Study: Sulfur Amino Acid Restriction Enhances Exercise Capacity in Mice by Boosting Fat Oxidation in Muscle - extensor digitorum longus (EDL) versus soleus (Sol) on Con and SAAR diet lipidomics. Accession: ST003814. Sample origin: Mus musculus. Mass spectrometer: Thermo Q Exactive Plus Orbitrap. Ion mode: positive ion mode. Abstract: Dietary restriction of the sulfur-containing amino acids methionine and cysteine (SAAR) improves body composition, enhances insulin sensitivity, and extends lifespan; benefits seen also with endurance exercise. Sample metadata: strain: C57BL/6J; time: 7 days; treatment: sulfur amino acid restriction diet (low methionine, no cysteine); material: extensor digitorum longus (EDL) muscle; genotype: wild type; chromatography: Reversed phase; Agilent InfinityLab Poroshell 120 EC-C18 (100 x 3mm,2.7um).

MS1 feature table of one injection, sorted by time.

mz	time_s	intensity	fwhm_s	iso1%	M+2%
426.321	587	1.7e5	16	25	-
684.257	587	1.6e5	9	51	33
355.070	587	1.6e5	10	-	-
633.150	587	1.1e5	9	41	-
431.276	587	8.7e4	13	-	-
669.221	587	7.4e4	9	-	-
432.280	587	6.3e4	154	-	-
593.157	587	5.8e4	10	-	-
251.046	587	3.6e4	20	-	-
423.178	587	3.1e4	91	-	-
301.164	587	2.6e4	29	-	-
259.242	589	1.7e5	10	23	-
466.329	589	6.0e4	7	-	-
534.327	589	2.9e4	10	-	-
848.629	589	2.8e4	17	-	-
403.232	589	2.8e4	16	-	-
304.261	590	3.2e5	12	18	-
772.692	590	2.4e5	13	50	-
400.321	590	3.3e4	20	-	-
286.310	590	2.7e4	14	-	-
413.232	590	2.5e4	15	-	-
786.708	592	2.7e5	13	-	-
798.708	592	1.6e5	14	59	-
721.585	592	1.6e5	13	47	-
273.221	592	1.4e5	19	-	-
320.258	592	1.3e5	16	-	-
744.661	592	1.1e5	14	50	-
291.195	592	5.0e4	17	-	-
773.732	592	4.5e4	74	-	-
314.305	592	4.2e4	6	-	-
266.172	592	4.0e4	107	-	-
657.593	592	3.9e4	56	-	-
736.543	592	3.2e4	79	-	-
549.416	593	3.5e5	10	51	-
540.124	593	1.0e5	9	-	-
466.410	593	8.7e4	13	-	-
757.656	593	6.5e4	13	52	-
523.097	593	5.9e4	6	-	-
616.442	593	5.6e4	24	-	-
257.226	593	4.8e4	17	-	-
784.729	593	4.5e4	75	-	-
750.558	593	4.5e4	88	-	-
370.331	593	3.8e4	42	-	-
725.397	593	3.3e4	13	-	-
635.456	593	3.2e4	10	-	-
253.104	593	2.8e4	13	-	-
621.397	593	2.8e4	11	-	-
368.425	594	2.0e5	13	23	-
539.884	594	2.9e4	56	-	-
271.205	596	1.3e5	13	-	-
325.271	596	7.2e4	9	-	-
360.323	596	6.5e4	111	-	-
729.650	596	3.7e4	11	-	-
309.130	596	3.3e4	9	-	-
295.190	596	3.1e4	55	-	-
612.504	597	3.3e5	10	40	-
303.289	597	6.1e4	10	-	-
381.372	597	4.4e4	11	-	-
476.308	597	3.9e4	87	-	-
547.288	597	3.8e4	60	-	-
325.213	599	2.0e5	16	29	-
719.605	599	1.0e5	15	-	-
339.289	599	4.7e4	14	-	-
412.188	599	3.6e4	74	-	-
450.306	599	3.2e4	11	-	-
277.216	599	2.9e4	16	-	-
740.723	600	3.4e5	10	53	-
527.402	600	3.0e5	10	48	-
770.734	600	2.9e5	10	77	-
814.759	600	2.6e5	10	41	-
685.624	600	2.1e5	91	-	-
854.791	600	1.7e5	8	53	-
812.743	600	1.1e5	8	70	-
767.733	600	1.0e5	10	-	-
349.237	600	9.0e4	14	-	-
796.750	600	8.4e4	7	-	-
868.806	600	7.7e4	6	-	-
645.611	600	7.1e4	17	-	-
646.380	600	5.6e4	89	-	-
647.569	602	3.3e5	14	48	-
645.627	602	3.0e5	8	63	-
681.082	602	1.3e5	8	-	-
326.305	602	1.1e5	11	-	-
454.373	602	6.5e4	14	-	-
733.663	603	3.2e5	17	31	-
505.389	603	2.3e5	6	60	-
290.159	603	2.5e4	14	-	-
992.745	604	2.4e5	11	71	-
805.748	604	1.6e5	20	-	-
712.691	604	1.0e5	8	-	-
297.082	604	4.6e4	6	-	-
827.697	604	4.5e4	27	-	-
666.567	606	8.9e4	17	-	-
266.284	606	8.8e4	61	-	-
930.858	606	8.2e4	14	-	-
547.403	606	3.4e4	51	-	-
297.169	606	3.1e4	17	-	-
360.207	606	3.1e4	13	-	-
272.258	606	2.5e4	10	-	-
874.759	607	2.7e5	21	-	-
